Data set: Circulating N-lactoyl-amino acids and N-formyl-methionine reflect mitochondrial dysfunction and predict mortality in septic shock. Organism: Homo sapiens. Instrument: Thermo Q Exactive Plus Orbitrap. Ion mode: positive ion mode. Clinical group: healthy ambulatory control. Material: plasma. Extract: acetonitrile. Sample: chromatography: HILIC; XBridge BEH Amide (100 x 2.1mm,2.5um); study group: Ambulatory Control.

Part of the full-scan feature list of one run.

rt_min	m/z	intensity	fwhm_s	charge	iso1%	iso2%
14.87	248.095	3.3e4	51	-	-	-
14.87	308.116	3.3e4	51	-	-	-
14.90	337.142	1.9e5	129	1	14	-
14.90	386.124	9.6e4	64	1	20	-
14.90	289.071	9.3e4	71	-	-	-
14.90	322.910	7.8e4	67	1	18	-
14.90	334.137	4.7e4	78	-	-	-
14.90	312.155	4.5e4	53	-	-	-
14.90	302.982	3.7e4	55	-	-	-
14.90	194.102	3.6e4	58	-	-	-
14.90	355.011	3.3e4	62	-	-	-
14.90	190.957	3.0e4	47	-	-	-
14.92	346.131	4.2e4	62	-	-	-
14.92	290.105	3.5e4	66	-	-	-
14.94	191.154	1.2e5	16	-	-	-
14.96	288.087	7.9e4	55	-	-	-
14.96	165.139	6.9e4	10	-	-	-
14.96	275.094	5.6e4	79	-	-	-
14.96	278.106	4.1e4	67	-	-	-
14.96	338.884	3.4e4	66	-	-	-
15.00	185.165	3.8e4	7	-	-	-
15.03	177.139	1.7e5	11	1	13	-
15.03	265.116	5.7e4	41	-	-	-
15.03	346.946	3.4e4	63	-	-	-
15.03	188.958	2.9e4	46	-	-	-
15.05	137.107	2.4e5	12	1	10	-
15.05	120.081	2.2e5	12	1	10	-
15.07	118.123	4.9e5	405	1	7	-
15.09	74.096	4.1e5	431	-	-	-
15.09	144.982	1.9e5	47	-	-	-
15.14	136.112	3.1e4	12	-	-	-
15.18	146.980	7.6e4	51	-	-	-
15.18	518.900	3.9e4	45	1	35	23
15.18	513.945	3.7e4	40	-	-	-
15.22	700.627	6.1e4	21	1	53	19
15.36	118.123	4.7e5	11	-	-	-
15.36	138.077	3.2e4	29	-	-	-
15.38	415.211	3.1e4	24	1	30	-
15.40	759.572	7.2e4	17	1	62	25
15.40	96.922	3.4e4	24	-	-	-
15.42	107.967	6.6e4	30	-	-	-
15.42	786.600	5.1e4	20	-	-	-
15.42	808.584	3.5e4	15	1	62	-
15.47	99.068	3.9e5	4	-	-	-
